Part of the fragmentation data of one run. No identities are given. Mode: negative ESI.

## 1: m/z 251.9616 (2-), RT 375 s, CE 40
mz & norm. int. \\
68.990 & 34 \\
78.959 & 232 \\
111.020 & 691 \\
198.906 & 67 \\
201.072 & 408 \\
202.079 & 1000 \\
203.087 & 953 \\
260.862 & 77 \\
278.872 & 469 \\
279.875 & 37 \\
281.753 & 36 \\
292.924 & 37 \\
379.824 & 43 \\
392.905 & 67 \\

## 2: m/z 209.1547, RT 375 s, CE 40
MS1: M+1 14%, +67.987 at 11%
mz & norm. int. \\
85.030 & 39 \\
201.071 & 521 \\
202.079 & 973 \\
203.087 & 1000 \\
209.154 & 159 \\

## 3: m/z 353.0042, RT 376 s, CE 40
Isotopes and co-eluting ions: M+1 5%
mz & norm. int. \\
78.959 & 735 \\
96.962 & 63 \\
96.970 & 360 \\
110.986 & 185 \\
125.025 & 41 \\
201.071 & 506 \\
202.079 & 1000 \\
203.087 & 864 \\
223.002 & 116 \\
241.012 & 163 \\
255.028 & 123 \\
259.024 & 55 \\
334.993 & 71 \\
353.006 & 309 \\

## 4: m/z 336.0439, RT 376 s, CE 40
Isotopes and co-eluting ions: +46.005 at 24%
mz & norm. int. \\
80.965 & 45 \\
104.050 & 34 \\
111.009 & 267 \\
166.018 & 86 \\
201.022 & 33 \\
201.072 & 491 \\
202.079 & 1000 \\
203.087 & 889 \\
336.045 & 71 \\

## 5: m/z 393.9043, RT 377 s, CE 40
mz & norm. int. \\
201.072 & 472 \\
202.079 & 1000 \\
203.087 & 928 \\
278.872 & 35 \\
279.874 & 96 \\
393.905 & 44 \\

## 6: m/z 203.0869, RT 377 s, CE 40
mz & norm. int. \\
59.014 & 465 \\
62.977 & 18 \\
80.966 & 31 \\
86.939 & 23 \\
159.033 & 38 \\
182.843 & 21 \\
201.028 & 32 \\
201.072 & 499 \\
203.087 & 1000 \\

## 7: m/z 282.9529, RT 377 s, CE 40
mz & norm. int. \\
59.014 & 20 \\
96.961 & 44 \\
194.901 & 46 \\
201.071 & 488 \\
202.058 & 20 \\
202.079 & 979 \\
203.087 & 1000 \\
265.868 & 21 \\

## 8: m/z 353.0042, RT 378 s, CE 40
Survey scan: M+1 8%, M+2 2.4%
mz & norm. int. \\
78.959 & 500 \\
96.970 & 341 \\
110.985 & 96 \\
143.046 & 21 \\
201.071 & 519 \\
202.079 & 1000 \\
203.052 & 29 \\
203.087 & 946 \\
224.005 & 49 \\
241.014 & 24 \\
242.016 & 114 \\
256.032 & 107 \\
260.027 & 50 \\
335.998 & 58 \\

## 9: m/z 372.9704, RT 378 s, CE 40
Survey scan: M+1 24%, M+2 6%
mz & norm. int. \\
67.019 & 36 \\
78.959 & 28 \\
85.030 & 32 \\
111.009 & 738 \\
154.999 & 35 \\
155.016 & 30 \\
173.011 & 53 \\
178.884 & 28 \\
196.895 & 187 \\
198.954 & 109 \\
201.072 & 581 \\
202.079 & 931 \\
203.087 & 1000 \\
372.973 & 174 \\

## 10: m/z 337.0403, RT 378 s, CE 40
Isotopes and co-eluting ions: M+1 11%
mz & norm. int. \\
67.019 & 44 \\
85.030 & 48 \\
111.009 & 771 \\
119.017 & 34 \\
129.019 & 48 \\
154.999 & 53 \\
173.010 & 32 \\
199.005 & 51 \\
201.072 & 555 \\
202.079 & 1000 \\
202.103 & 44 \\
203.087 & 982 \\
217.017 & 84 \\
337.042 & 171 \\

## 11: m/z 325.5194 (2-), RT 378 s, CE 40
mz & norm. int. \\
78.959 & 337 \\
134.047 & 325 \\
158.926 & 53 \\
174.981 & 33 \\
175.958 & 45 \\
201.072 & 578 \\
202.079 & 951 \\
203.087 & 1000 \\
211.002 & 31 \\
219.082 & 23 \\
243.027 & 26 \\
257.993 & 35 \\
304.983 & 32 \\
592.106 & 26 \\

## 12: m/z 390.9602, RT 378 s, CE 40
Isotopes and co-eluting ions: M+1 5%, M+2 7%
mz & norm. int. \\
78.959 & 604 \\
96.970 & 83 \\
110.985 & 225 \\
201.022 & 24 \\
201.071 & 487 \\
202.079 & 967 \\
203.087 & 1000 \\
219.083 & 28 \\
241.012 & 113 \\
255.028 & 86 \\
273.038 & 365 \\
358.934 & 103 \\
372.949 & 26 \\
390.960 & 434 \\

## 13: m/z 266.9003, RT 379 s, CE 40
mz & norm. int. \\
78.959 & 261 \\
148.965 & 59 \\
178.885 & 191 \\
179.893 & 24 \\
180.900 & 42 \\
196.872 & 46 \\
196.895 & 893 \\
201.072 & 487 \\
202.079 & 854 \\
202.103 & 34 \\
203.087 & 1000 \\

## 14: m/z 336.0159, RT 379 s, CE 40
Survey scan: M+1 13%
mz & norm. int. \\
78.959 & 50 \\
79.958 & 85 \\
80.965 & 158 \\
96.969 & 52 \\
111.009 & 289 \\
136.008 & 36 \\
166.019 & 239 \\
201.071 & 542 \\
202.079 & 852 \\
203.087 & 1000 \\
208.029 & 91 \\
238.039 & 53 \\

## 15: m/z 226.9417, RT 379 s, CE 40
mz & norm. int. \\
78.959 & 1000 \\
201.071 & 185 \\
202.079 & 297 \\
203.087 & 278 \\
208.932 & 66 \\
226.942 & 133 \\

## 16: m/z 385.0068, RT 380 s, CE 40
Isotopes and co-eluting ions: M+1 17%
mz & norm. int. \\
78.959 & 41 \\
111.009 & 577 \\
199.006 & 45 \\
201.071 & 512 \\
202.079 & 1000 \\
203.087 & 910 \\
217.017 & 62 \\
385.005 & 150 \\

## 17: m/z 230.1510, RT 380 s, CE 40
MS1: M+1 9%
mz & norm. int. \\
78.959 & 170 \\
145.099 & 846 \\
147.852 & 34 \\
174.082 & 31 \\
186.162 & 57 \\
201.071 & 420 \\
202.079 & 1000 \\
203.087 & 941 \\
230.152 & 386 \\

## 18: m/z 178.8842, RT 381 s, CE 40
mz & norm. int. \\
59.014 & 27 \\
78.959 & 1000 \\
87.009 & 49 \\
96.970 & 23 \\
99.009 & 22 \\
161.046 & 34 \\
178.885 & 76 \\

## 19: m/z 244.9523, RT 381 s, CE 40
mz & norm. int. \\
78.959 & 656 \\
92.994 & 33 \\
148.965 & 315 \\
156.936 & 783 \\
174.947 & 46 \\
201.071 & 667 \\
202.079 & 996 \\
203.087 & 1000 \\
226.944 & 124 \\

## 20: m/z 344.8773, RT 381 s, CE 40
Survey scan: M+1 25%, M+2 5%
mz & norm. int. \\
78.959 & 145 \\
96.032 & 33 \\
148.965 & 55 \\
176.898 & 33 \\
185.981 & 34 \\
194.906 & 106 \\
196.896 & 58 \\
201.072 & 454 \\
202.079 & 1000 \\
203.087 & 908 \\
240.866 & 56 \\
256.862 & 106 \\
257.871 & 54 \\
274.874 & 55 \\

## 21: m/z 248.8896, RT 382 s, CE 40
mz & norm. int. \\
78.959 & 156 \\
146.895 & 55 \\
148.965 & 39 \\
180.901 & 48 \\
201.072 & 578 \\
202.079 & 1000 \\
203.087 & 822 \\
248.890 & 40 \\

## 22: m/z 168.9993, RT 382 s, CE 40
mz & norm. int. \\
78.959 & 367 \\
109.986 & 176 \\
125.010 & 762 \\
126.989 & 1000 \\
169.001 & 410 \\

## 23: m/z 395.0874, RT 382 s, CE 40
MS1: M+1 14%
mz & norm. int. \\
79.957 & 34 \\
80.965 & 90 \\
124.008 & 94 \\
165.034 & 62 \\
201.072 & 459 \\
202.079 & 998 \\
203.087 & 1000 \\
294.078 & 134 \\
314.136 & 34 \\
315.802 & 31 \\

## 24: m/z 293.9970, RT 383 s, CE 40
mz & norm. int. \\
66.015 & 31 \\
111.009 & 510 \\
154.999 & 62 \\
201.071 & 539 \\
202.079 & 936 \\
203.087 & 1000 \\
293.998 & 179 \\

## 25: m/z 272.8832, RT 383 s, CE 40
mz & norm. int. \\
57.979 & 35 \\
78.959 & 62 \\
96.970 & 91 \\
116.929 & 666 \\
201.072 & 569 \\
202.079 & 1000 \\
203.087 & 919 \\
272.883 & 157 \\

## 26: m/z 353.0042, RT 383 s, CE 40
mz & norm. int. \\
78.959 & 271 \\
96.961 & 43 \\
96.970 & 135 \\
183.831 & 34 \\
201.072 & 632 \\
202.079 & 1000 \\
203.088 & 963 \\
223.001 & 48 \\
241.013 & 45 \\
255.028 & 76 \\
334.996 & 38 \\
353.006 & 92 \\

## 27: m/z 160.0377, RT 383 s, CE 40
mz & norm. int. \\
51.928 & 73 \\
66.010 & 173 \\
117.929 & 177 \\
118.016 & 98 \\
133.027 & 1000 \\
160.040 & 619 \\

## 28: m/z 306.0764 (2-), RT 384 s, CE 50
mz & norm. int. \\
58.030 & 117 \\
74.025 & 162 \\
86.025 & 70 \\
87.056 & 98 \\
99.056 & 186 \\
128.036 & 337 \\
143.047 & 559 \\
179.047 & 85 \\
201.071 & 498 \\
202.079 & 1000 \\
203.087 & 993 \\
210.090 & 134 \\
254.079 & 112 \\
272.089 & 115 \\

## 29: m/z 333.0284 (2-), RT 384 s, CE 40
mz & norm. int. \\
100.005 & 42 \\
102.002 & 44 \\
111.934 & 57 \\
115.911 & 50 \\
128.035 & 375 \\
143.047 & 61 \\
184.933 & 129 \\
201.072 & 519 \\
202.079 & 1000 \\
203.087 & 957 \\
216.970 & 114 \\
232.954 & 320 \\
264.925 & 58 \\
304.063 & 55 \\

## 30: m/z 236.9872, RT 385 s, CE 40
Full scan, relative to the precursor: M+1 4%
mz & norm. int. \\
59.014 & 95 \\
70.051 & 37 \\
78.959 & 82 \\
116.929 & 677 \\
120.977 & 45 \\
138.988 & 589 \\
158.896 & 46 \\
194.981 & 213 \\
201.071 & 536 \\
202.079 & 983 \\
203.087 & 1000 \\
203.167 & 38 \\
236.988 & 186 \\

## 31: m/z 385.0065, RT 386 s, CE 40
mz & norm. int. \\
74.002 & 35 \\
111.009 & 214 \\
201.072 & 489 \\
202.079 & 863 \\
203.087 & 1000 \\
307.914 & 40 \\

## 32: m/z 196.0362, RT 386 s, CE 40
mz & norm. int. \\
88.040 & 173 \\
89.016 & 196 \\
90.019 & 205 \\
115.022 & 669 \\
116.025 & 191 \\
142.014 & 120 \\
177.895 & 1000 \\
178.903 & 270 \\

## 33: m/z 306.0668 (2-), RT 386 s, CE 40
mz & norm. int. \\
58.030 & 127 \\
74.025 & 333 \\
99.056 & 265 \\
128.035 & 839 \\
143.046 & 1000 \\
144.050 & 117 \\
160.007 & 145 \\
179.046 & 180 \\
201.071 & 324 \\
202.079 & 514 \\
203.087 & 527 \\
210.088 & 189 \\
254.079 & 209 \\
272.089 & 378 \\

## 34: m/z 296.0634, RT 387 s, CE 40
mz & norm. int. \\
74.025 & 29 \\
111.009 & 49 \\
112.013 & 47 \\
127.052 & 38 \\
128.037 & 30 \\
143.046 & 41 \\
201.072 & 501 \\
202.079 & 1000 \\
203.087 & 952 \\
219.082 & 31 \\
254.080 & 36 \\

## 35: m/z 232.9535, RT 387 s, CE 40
mz & norm. int. \\
58.922 & 30 \\
101.127 & 35 \\
131.172 & 29 \\
144.997 & 34 \\
201.072 & 610 \\
202.079 & 1000 \\
203.087 & 969 \\
214.915 & 79 \\

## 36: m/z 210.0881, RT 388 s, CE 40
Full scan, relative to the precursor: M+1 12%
mz & norm. int. \\
74.025 & 45 \\
84.083 & 31 \\
84.991 & 29 \\
183.940 & 28 \\
192.983 & 33 \\
201.072 & 517 \\
202.079 & 992 \\
203.087 & 1000 \\
210.086 & 28 \\

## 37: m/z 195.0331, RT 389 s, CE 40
mz & norm. int. \\
75.009 & 42 \\
87.036 & 33 \\
88.012 & 33 \\
89.016 & 59 \\
90.019 & 34 \\
114.019 & 116 \\
115.022 & 49 \\
116.928 & 179 \\
159.893 & 87 \\
176.896 & 1000 \\
177.904 & 234 \\
195.032 & 39 \\

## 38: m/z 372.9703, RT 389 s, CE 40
mz & norm. int. \\
93.976 & 32 \\
111.009 & 267 \\
123.022 & 29 \\
140.083 & 36 \\
184.983 & 49 \\
198.953 & 53 \\
201.072 & 486 \\
202.079 & 986 \\
203.087 & 1000 \\
217.942 & 34 \\
292.810 & 31 \\
301.856 & 29 \\
372.971 & 44 \\

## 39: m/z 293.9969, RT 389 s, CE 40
mz & norm. int. \\
67.019 & 32 \\
111.009 & 296 \\
129.020 & 37 \\
155.000 & 35 \\
201.072 & 517 \\
202.079 & 1000 \\
203.087 & 965 \\
264.029 & 34 \\
293.998 & 81 \\

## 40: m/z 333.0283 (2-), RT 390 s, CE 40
mz & norm. int. \\
105.997 & 43 \\
111.934 & 41 \\
115.911 & 104 \\
128.036 & 324 \\
143.046 & 86 \\
175.018 & 51 \\
184.933 & 96 \\
201.071 & 424 \\
202.079 & 1000 \\
203.087 & 948 \\
216.971 & 125 \\
232.953 & 282 \\
264.925 & 81 \\
304.061 & 72 \\

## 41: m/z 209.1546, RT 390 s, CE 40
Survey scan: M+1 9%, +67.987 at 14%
mz & norm. int. \\
90.095 & 34 \\
201.071 & 506 \\
202.079 & 951 \\
203.087 & 1000 \\
209.155 & 142 \\

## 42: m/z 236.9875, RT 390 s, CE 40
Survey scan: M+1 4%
mz & norm. int. \\
59.014 & 76 \\
79.958 & 35 \\
106.966 & 32 \\
116.929 & 476 \\
120.977 & 40 \\
138.988 & 513 \\
194.982 & 150 \\
201.072 & 426 \\
202.079 & 1000 \\
203.054 & 29 \\
203.087 & 952 \\
236.988 & 159 \\

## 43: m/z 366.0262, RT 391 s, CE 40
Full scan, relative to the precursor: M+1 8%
mz & norm. int. \\
78.960 & 36 \\
79.957 & 44 \\
80.965 & 45 \\
96.970 & 97 \\
105.868 & 32 \\
121.913 & 33 \\
124.008 & 99 \\
166.019 & 203 \\
201.028 & 31 \\
201.072 & 545 \\
202.079 & 1000 \\
203.087 & 979 \\

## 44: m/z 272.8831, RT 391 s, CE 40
mz & norm. int. \\
116.929 & 711 \\
176.966 & 33 \\
201.049 & 55 \\
201.071 & 497 \\
202.079 & 1000 \\
203.087 & 926 \\
209.228 & 34 \\
236.865 & 36 \\
269.733 & 37 \\
272.884 & 116 \\

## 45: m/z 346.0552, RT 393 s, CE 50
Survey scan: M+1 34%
mz & norm. int. \\
78.959 & 128 \\
201.071 & 555 \\
202.056 & 23 \\
202.079 & 1000 \\
203.087 & 987 \\

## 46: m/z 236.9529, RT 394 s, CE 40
mz & norm. int. \\
59.014 & 71 \\
78.959 & 64 \\
116.929 & 1000 \\
138.988 & 205 \\
162.917 & 56 \\
177.902 & 23 \\
194.982 & 229 \\
201.071 & 360 \\
202.079 & 621 \\
203.087 & 610 \\

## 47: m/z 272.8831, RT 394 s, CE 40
mz & norm. int. \\
116.929 & 253 \\
117.929 & 292 \\
177.904 & 174 \\
201.031 & 30 \\
201.072 & 506 \\
202.079 & 1000 \\
203.087 & 935 \\

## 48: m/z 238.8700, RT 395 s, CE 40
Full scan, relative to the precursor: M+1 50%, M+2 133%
mz & norm. int. \\
56.962 & 22 \\
59.014 & 39 \\
116.929 & 60 \\
160.893 & 53 \\
169.088 & 24 \\
180.167 & 24 \\
196.980 & 44 \\
201.072 & 561 \\
202.079 & 948 \\
203.087 & 1000 \\
223.029 & 97 \\
231.143 & 23 \\
238.870 & 451 \\

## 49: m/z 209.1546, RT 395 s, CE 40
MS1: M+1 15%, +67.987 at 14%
mz & norm. int. \\
201.071 & 505 \\
202.079 & 924 \\
203.087 & 1000 \\
209.155 & 116 \\

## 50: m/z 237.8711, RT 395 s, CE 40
mz & norm. int. \\
54.977 & 27 \\
116.928 & 126 \\
117.929 & 117 \\
159.895 & 49 \\
195.983 & 79 \\
201.031 & 28 \\
201.072 & 598 \\
202.053 & 36 \\
202.079 & 1000 \\
203.052 & 30 \\
203.087 & 954 \\
219.082 & 32 \\
237.871 & 444 \\

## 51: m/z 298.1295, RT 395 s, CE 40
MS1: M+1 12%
mz & norm. int. \\
124.007 & 43 \\
127.889 & 32 \\
201.071 & 552 \\
202.079 & 1000 \\
203.087 & 980 \\
298.129 & 120 \\

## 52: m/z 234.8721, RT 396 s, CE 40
mz & norm. int. \\
59.014 & 135 \\
78.959 & 47 \\
114.935 & 57 \\
126.092 & 23 \\
156.895 & 36 \\
201.028 & 53 \\
201.072 & 434 \\
202.079 & 1000 \\
203.087 & 864 \\
216.910 & 54 \\
234.872 & 390 \\

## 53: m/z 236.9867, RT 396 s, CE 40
mz & norm. int. \\
59.014 & 57 \\
78.959 & 52 \\
99.926 & 34 \\
116.929 & 1000 \\
138.988 & 139 \\
158.894 & 27 \\
162.917 & 30 \\
177.904 & 25 \\
178.911 & 25 \\
194.981 & 237 \\
201.071 & 342 \\
202.079 & 853 \\
203.087 & 774 \\
236.989 & 40 \\

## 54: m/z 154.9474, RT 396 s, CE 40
mz & norm. int. \\
106.257 & 695 \\
114.056 & 1000 \\

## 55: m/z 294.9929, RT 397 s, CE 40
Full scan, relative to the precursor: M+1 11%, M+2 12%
mz & norm. int. \\
105.112 & 21 \\
111.009 & 95 \\
126.989 & 82 \\
127.990 & 20 \\
201.072 & 536 \\
202.079 & 931 \\
203.051 & 25 \\
203.087 & 1000 \\
208.993 & 35 \\
276.820 & 22 \\
294.994 & 62 \\

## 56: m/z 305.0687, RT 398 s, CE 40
mz & norm. int. \\
59.014 & 27 \\
128.035 & 27 \\
143.046 & 53 \\
158.046 & 22 \\
162.916 & 33 \\
201.071 & 503 \\
201.095 & 23 \\
202.079 & 915 \\
203.053 & 24 \\
203.087 & 1000 \\
219.082 & 29 \\
286.918 & 46 \\

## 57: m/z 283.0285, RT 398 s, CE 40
mz & norm. int. \\
57.898 & 21 \\
59.014 & 161 \\
78.959 & 44 \\
200.954 & 37 \\
201.026 & 152 \\
201.071 & 539 \\
202.053 & 23 \\
202.079 & 1000 \\
202.103 & 40 \\
203.087 & 940 \\
219.081 & 21 \\

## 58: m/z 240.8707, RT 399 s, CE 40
mz & norm. int. \\
78.959 & 25 \\
159.114 & 32 \\
162.894 & 68 \\
201.071 & 475 \\
202.079 & 1000 \\
203.087 & 913 \\
219.082 & 40 \\
222.860 & 38 \\
240.871 & 607 \\

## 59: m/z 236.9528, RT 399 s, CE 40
mz & norm. int. \\
59.014 & 61 \\
78.959 & 48 \\
79.957 & 31 \\
116.929 & 1000 \\
138.988 & 99 \\
158.893 & 34 \\
162.917 & 33 \\
178.911 & 24 \\
194.982 & 245 \\
201.072 & 507 \\
202.079 & 916 \\
202.978 & 25 \\
203.087 & 821 \\
219.083 & 34 \\

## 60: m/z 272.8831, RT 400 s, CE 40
mz & norm. int. \\
116.929 & 1000 \\
201.071 & 197 \\
202.079 & 371 \\
203.087 & 394 \\
236.863 & 27 \\
254.873 & 32 \\
272.884 & 229 \\

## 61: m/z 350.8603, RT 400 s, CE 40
mz & norm. int. \\
63.894 & 21 \\
104.042 & 24 \\
116.929 & 337 \\
117.006 & 24 \\
201.071 & 505 \\
202.079 & 1000 \\
203.087 & 957 \\
219.082 & 28 \\
332.846 & 24 \\

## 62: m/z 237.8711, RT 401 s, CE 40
mz & norm. int. \\
116.929 & 102 \\
117.928 & 128 \\
136.891 & 22 \\
159.894 & 72 \\
194.082 & 22 \\
195.982 & 40 \\
201.072 & 475 \\
201.095 & 20 \\
202.079 & 956 \\
203.087 & 1000 \\
237.871 & 457 \\

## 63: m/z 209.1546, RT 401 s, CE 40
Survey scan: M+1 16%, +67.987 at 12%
mz & norm. int. \\
201.029 & 34 \\
201.071 & 401 \\
202.079 & 976 \\
203.087 & 1000 \\
209.155 & 132 \\

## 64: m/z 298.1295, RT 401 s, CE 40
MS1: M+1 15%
mz & norm. int. \\
124.007 & 35 \\
158.909 & 22 \\
193.207 & 22 \\
201.071 & 469 \\
202.079 & 931 \\
203.087 & 1000 \\
254.142 & 27 \\
280.011 & 21 \\
298.130 & 76 \\

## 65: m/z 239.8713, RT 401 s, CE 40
mz & norm. int. \\
56.904 & 22 \\
94.909 & 21 \\
161.894 & 47 \\
201.072 & 500 \\
202.079 & 1000 \\
203.087 & 880 \\
221.861 & 29 \\
239.872 & 307 \\

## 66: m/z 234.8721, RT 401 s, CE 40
mz & norm. int. \\
59.014 & 129 \\
78.959 & 29 \\
95.895 & 23 \\
101.974 & 24 \\
114.934 & 59 \\
156.895 & 53 \\
201.071 & 558 \\
201.093 & 45 \\
202.079 & 986 \\
203.053 & 29 \\
203.087 & 1000 \\
216.863 & 34 \\
216.912 & 65 \\
234.872 & 400 \\

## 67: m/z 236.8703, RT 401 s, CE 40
mz & norm. int. \\
59.014 & 75 \\
78.959 & 69 \\
79.958 & 40 \\
99.926 & 28 \\
100.934 & 30 \\
116.929 & 1000 \\
138.988 & 92 \\
162.915 & 26 \\
194.982 & 210 \\
201.072 & 474 \\
202.079 & 825 \\
203.050 & 40 \\
203.087 & 862 \\
236.871 & 186 \\

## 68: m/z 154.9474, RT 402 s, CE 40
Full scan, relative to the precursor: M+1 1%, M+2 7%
mz & norm. int. \\
85.651 & 1000 \\
99.005 & 892 \\

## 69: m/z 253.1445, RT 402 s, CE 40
mz & norm. int. \\
201.071 & 489 \\
202.079 & 1000 \\
203.087 & 959 \\
209.156 & 65 \\

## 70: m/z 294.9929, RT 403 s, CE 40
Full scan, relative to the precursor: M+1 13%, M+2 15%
mz & norm. int. \\
111.009 & 60 \\
126.989 & 55 \\
201.026 & 25 \\
201.050 & 40 \\
201.072 & 516 \\
202.079 & 942 \\
203.087 & 1000 \\
208.992 & 25 \\
294.992 & 38 \\

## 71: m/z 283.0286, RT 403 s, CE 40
mz & norm. int. \\
59.014 & 157 \\
78.959 & 25 \\
201.026 & 143 \\
201.072 & 460 \\
202.079 & 1000 \\
203.087 & 978 \\
281.184 & 25 \\

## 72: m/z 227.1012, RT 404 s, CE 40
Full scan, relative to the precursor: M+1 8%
mz & norm. int. \\
59.014 & 33 \\
145.099 & 922 \\
201.033 & 26 \\
201.071 & 555 \\
202.053 & 27 \\
202.079 & 962 \\
203.087 & 1000 \\

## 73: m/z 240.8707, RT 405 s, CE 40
mz & norm. int. \\
52.064 & 21 \\
82.113 & 25 \\
162.894 & 82 \\
201.071 & 510 \\
202.079 & 1000 \\
203.087 & 933 \\
215.858 & 22 \\
219.082 & 37 \\
222.861 & 28 \\
240.871 & 800 \\

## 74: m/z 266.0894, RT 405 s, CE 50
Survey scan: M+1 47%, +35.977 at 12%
mz & norm. int. \\
96.960 & 63 \\
134.047 & 41 \\
201.072 & 475 \\
202.053 & 35 \\
202.079 & 1000 \\
203.087 & 976 \\

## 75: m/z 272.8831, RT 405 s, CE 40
mz & norm. int. \\
116.929 & 1000 \\
201.071 & 187 \\
202.079 & 361 \\
203.087 & 364 \\
236.863 & 22 \\
254.873 & 31 \\
272.883 & 245 \\

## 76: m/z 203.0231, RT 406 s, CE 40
mz & norm. int. \\
59.014 & 1000 \\
92.947 & 35 \\
145.098 & 156 \\
201.072 & 787 \\
203.025 & 110 \\

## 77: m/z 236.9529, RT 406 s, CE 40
mz & norm. int. \\
59.014 & 52 \\
78.959 & 43 \\
79.958 & 23 \\
116.929 & 1000 \\
138.988 & 146 \\
158.894 & 50 \\
162.917 & 32 \\
194.982 & 178 \\
201.027 & 26 \\
201.072 & 460 \\
202.079 & 878 \\
203.051 & 24 \\
203.087 & 917 \\
221.227 & 26 \\

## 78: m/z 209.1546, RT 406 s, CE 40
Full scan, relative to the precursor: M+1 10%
mz & norm. int. \\
201.071 & 492 \\
202.079 & 1000 \\
203.087 & 901 \\
209.155 & 148 \\

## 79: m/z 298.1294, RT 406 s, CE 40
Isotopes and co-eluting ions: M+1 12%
mz & norm. int. \\
124.007 & 33 \\
151.078 & 34 \\
165.923 & 24 \\
201.049 & 41 \\
201.071 & 490 \\
202.056 & 50 \\
202.079 & 935 \\
203.053 & 27 \\
203.087 & 1000 \\
219.082 & 32 \\
222.150 & 24 \\
241.858 & 20 \\
298.130 & 114 \\

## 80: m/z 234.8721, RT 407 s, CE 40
mz & norm. int. \\
59.014 & 117 \\
78.959 & 34 \\
114.934 & 23 \\
156.895 & 80 \\
201.071 & 611 \\
202.079 & 1000 \\
203.087 & 953 \\
216.864 & 29 \\
216.912 & 54 \\
234.872 & 564 \\

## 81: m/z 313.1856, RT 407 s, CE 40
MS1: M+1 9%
mz & norm. int. \\
109.979 & 20 \\
145.099 & 473 \\
156.895 & 75 \\
201.072 & 528 \\
202.079 & 1000 \\
203.087 & 957 \\
213.260 & 22 \\
292.774 & 20 \\
313.186 & 50 \\

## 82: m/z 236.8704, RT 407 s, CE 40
mz & norm. int. \\
59.014 & 67 \\
79.958 & 25 \\
99.926 & 39 \\
100.934 & 26 \\
116.929 & 924 \\
138.988 & 123 \\
158.895 & 49 \\
162.916 & 56 \\
194.982 & 211 \\
201.072 & 509 \\
202.079 & 1000 \\
203.087 & 938 \\
209.025 & 26 \\
236.871 & 329 \\

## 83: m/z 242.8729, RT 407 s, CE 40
mz & norm. int. \\
78.959 & 25 \\
145.098 & 112 \\
164.897 & 55 \\
201.071 & 539 \\
201.095 & 23 \\
202.079 & 1000 \\
203.087 & 876 \\
242.873 & 363 \\

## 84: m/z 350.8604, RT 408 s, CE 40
mz & norm. int. \\
116.929 & 360 \\
192.078 & 22 \\
201.072 & 522 \\
202.079 & 986 \\
203.087 & 1000 \\
219.083 & 33 \\
258.282 & 21 \\

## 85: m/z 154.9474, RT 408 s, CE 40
mz & norm. int. \\
55.192 & 1000 \\
82.607 & 719 \\
111.314 & 833 \\
138.730 & 729 \\

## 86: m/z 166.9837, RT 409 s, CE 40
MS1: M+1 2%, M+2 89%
mz & norm. int. \\
68.996 & 38 \\
120.942 & 170 \\
138.952 & 248 \\
148.973 & 921 \\
166.984 & 1000 \\

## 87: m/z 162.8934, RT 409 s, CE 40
mz & norm. int. \\
66.010 & 61 \\
135.043 & 77 \\
145.891 & 97 \\
162.893 & 1000 \\

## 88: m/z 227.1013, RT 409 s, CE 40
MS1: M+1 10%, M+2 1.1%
mz & norm. int. \\
59.014 & 25 \\
145.098 & 1000 \\
201.071 & 468 \\
202.079 & 739 \\
202.103 & 35 \\
203.087 & 685 \\
227.102 & 30 \\

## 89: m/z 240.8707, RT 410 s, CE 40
mz & norm. int. \\
78.959 & 21 \\
116.046 & 11 \\
162.893 & 136 \\
197.156 & 14 \\
201.028 & 14 \\
201.071 & 268 \\
202.079 & 506 \\
203.087 & 482 \\
219.081 & 15 \\
240.871 & 1000 \\

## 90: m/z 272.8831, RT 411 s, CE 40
mz & norm. int. \\
116.929 & 1000 \\
201.072 & 143 \\
202.079 & 314 \\
203.087 & 311 \\
236.862 & 30 \\
254.873 & 37 \\
272.884 & 234 \\

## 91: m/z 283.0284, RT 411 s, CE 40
mz & norm. int. \\
59.014 & 160 \\
78.959 & 44 \\
200.955 & 28 \\
201.026 & 151 \\
201.072 & 548 \\
202.079 & 998 \\
203.087 & 1000 \\
225.120 & 24 \\

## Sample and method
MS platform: Thermo Orbitrap Exploris 120
Run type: pooled QC
Sample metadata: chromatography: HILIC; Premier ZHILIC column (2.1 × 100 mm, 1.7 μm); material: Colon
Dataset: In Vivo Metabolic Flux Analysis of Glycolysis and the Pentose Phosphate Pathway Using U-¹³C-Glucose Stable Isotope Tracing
